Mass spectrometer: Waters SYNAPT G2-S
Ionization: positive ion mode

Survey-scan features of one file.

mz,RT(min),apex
374.2525,5.65,7.6e3
685.3905,5.65,4.0e3
633.3543,5.65,3.5e3
579.2942,5.65,3.0e3
263.1387,5.65,2.3e3
249.1343,5.65,2.2e3
619.2838,5.65,1.8e3
599.5020,5.65,1.4e3
194.1174,5.65,1.3e3
137.0710,5.65,1.3e3
368.4241,5.65,1.2e3
111.0921,5.65,1.2e3
177.1129,5.65,8.1e2
265.1573,5.65,7.9e2
696.4324,5.65,7.3e2
337.2734,5.71,5.9e3
125.1077,5.71,5.2e3
118.0867,5.71,3.7e3
561.2802,5.71,3.6e3
635.2573,5.71,2.8e3
283.1220,5.71,2.7e3
323.1961,5.71,2.3e3
224.1278,5.71,1.3e3
182.1904,5.71,1.2e3
608.3844,5.71,1.1e3
493.2779,5.71,1.1e3
369.3832,5.71,1.0e3
136.0764,5.71,1.0e3
162.1120,5.71,7.6e2
144.1023,5.71,6.2e2
551.4989,5.71,6.1e2
120.0813,5.79,6.0e3
649.2146,5.79,4.1e3
302.2184,5.79,3.1e3
258.2789,5.79,2.9e3
372.2363,5.79,1.8e3
209.1725,5.79,1.7e3
161.1074,5.79,1.7e3
683.3809,5.79,1.5e3
402.2840,5.79,1.4e3
560.2760,5.79,1.4e3
125.0711,5.79,1.4e3
256.0965,5.79,1.0e3
149.0600,5.79,1.0e3
305.1849,5.79,9.1e2
453.2980,5.79,8.3e2
276.1597,5.79,7.6e2
539.3463,5.79,7.5e2
152.1076,5.79,7.5e2
431.2752,5.85,7.3e3
560.2698,5.85,2.5e3
187.1454,5.85,2.5e3
426.3201,5.85,2.4e3
505.2062,5.85,2.2e3
648.3220,5.85,1.9e3
245.1529,5.85,1.7e3
346.3098,5.85,1.4e3
304.1746,5.85,1.2e3
459.4735,5.85,1.1e3
241.1953,5.85,1.1e3
273.1855,5.85,8.7e2
170.1292,5.85,8.4e2
255.2113,5.85,7.6e2
231.2512,5.85,6.2e2
309.2174,5.94,2.7e3
516.2443,5.94,2.5e3
510.1757,5.94,2.4e3
124.0246,5.94,2.3e3
554.2016,5.94,2.2e3
472.2194,5.94,2.0e3
692.3503,5.94,1.7e3
447.0914,5.94,1.7e3
217.1043,5.94,1.6e3
263.2364,5.94,1.5e3
271.0599,5.94,1.5e3
687.3348,5.94,1.3e3
717.3651,5.94,1.2e3
283.1746,5.94,1.1e3
237.1623,5.94,8.8e2
629.3093,5.94,7.7e2
581.3165,5.94,7.1e2
287.1987,5.94,6.8e2
429.2676,5.94,5.3e2
155.0819,6.00,6.1e3
393.2388,6.00,3.7e3
422.1230,6.00,2.2e3
377.9646,6.00,2.1e3
428.1930,6.00,2.0e3
384.1685,6.00,1.9e3
466.1500,6.00,1.8e3
112.8959,6.00,1.4e3
541.2608,6.00,1.2e3
361.9916,6.00,1.0e3
233.0781,6.00,1.0e3
539.2753,6.00,8.6e2
280.1901,6.00,8.0e2
229.1545,6.06,5.2e3
176.1280,6.06,3.0e3
266.1385,6.06,2.6e3
382.1784,6.06,1.7e3
321.1309,6.06,1.6e3
673.3551,6.06,1.5e3
598.3370,6.06,1.4e3
277.1043,6.06,1.3e3
251.1373,6.06,1.2e3
461.2562,6.06,1.1e3
341.2469,6.06,8.6e2
690.3256,6.06,7.3e2
626.3122,6.14,8.1e3
302.1957,6.14,6.9e3
246.1235,6.14,4.3e3
116.0710,6.14,3.8e3
363.2876,6.14,3.2e3
677.2438,6.14,3.1e3
261.1300,6.14,2.2e3
127.1233,6.14,2.1e3
626.3638,6.14,2.1e3
365.1566,6.14,1.8e3
752.2332,6.14,1.4e3
318.2264,6.14,1.0e3
359.2565,6.14,9.9e2
781.1473,6.14,9.1e2
629.3196,6.14,8.9e2
133.0644,6.14,8.1e2
256.9644,6.14,8.0e2
140.0023,6.14,7.4e2
197.1306,6.14,6.9e2
526.3125,6.20,8.1e3
646.3336,6.20,6.9e3
528.2711,6.20,5.6e3
106.0503,6.20,5.4e3
584.2372,6.20,4.9e3
508.3018,6.20,4.5e3
311.2374,6.20,4.4e3
465.2386,6.20,4.2e3
564.2678,6.20,3.7e3
568.2632,6.20,2.9e3
169.0981,6.20,2.1e3
687.3219,6.20,2.0e3
244.1543,6.20,1.9e3
269.2261,6.28,5.6e3
661.2700,6.28,5.2e3
644.2864,6.28,4.0e3
287.2358,6.28,2.9e3
441.2395,6.28,2.2e3
421.2719,6.28,2.1e3
335.0727,6.28,1.7e3
120.0195,6.34,8.0e3
585.2804,6.34,5.9e3
635.1359,6.34,4.3e3
637.2726,6.34,4.0e3
681.2392,6.34,4.0e3
645.2960,6.34,3.9e3
498.2819,6.34,3.3e3
219.0361,6.34,2.7e3
327.1404,6.34,2.6e3
697.2122,6.34,2.5e3
317.0622,6.34,2.1e3
322.0542,6.34,2.0e3
750.5555,6.34,1.8e3
779.1487,6.34,1.2e3
780.1476,6.34,1.1e3
705.1304,6.34,1.0e3
100.0763,6.34,8.0e2
235.0136,6.42,6.6e3
611.2560,6.42,4.9e3
538.2839,6.42,3.7e3
412.2838,6.42,3.7e3
575.1239,6.42,3.3e3
504.2698,6.42,2.8e3
597.1041,6.42,2.5e3
581.1317,6.42,2.3e3
328.1751,6.42,2.3e3
651.0343,6.42,2.2e3
367.0556,6.42,2.0e3
137.3323,6.42,1.7e3
307.6008,6.42,1.4e3
775.3674,6.42,1.3e3
375.2210,6.42,6.9e2
635.0598,6.48,4.6e3
619.0869,6.48,4.2e3
313.0516,6.48,4.0e3
290.1966,6.48,3.6e3
555.2405,6.48,3.2e3
599.2647,6.48,2.8e3
622.3642,6.48,2.0e3
731.3463,6.48,2.0e3
687.3150,6.48,1.9e3
301.0928,6.48,1.7e3
393.2389,6.48,1.4e3
819.3928,6.48,1.3e3
710.4141,6.48,1.0e3
310.1653,6.48,9.2e2
357.0680,6.48,6.7e2
480.2742,6.54,6.1e3
511.2141,6.54,3.7e3
360.1756,6.54,3.7e3
430.2955,6.54,2.9e3
412.1451,6.54,2.8e3
365.1262,6.54,1.3e3
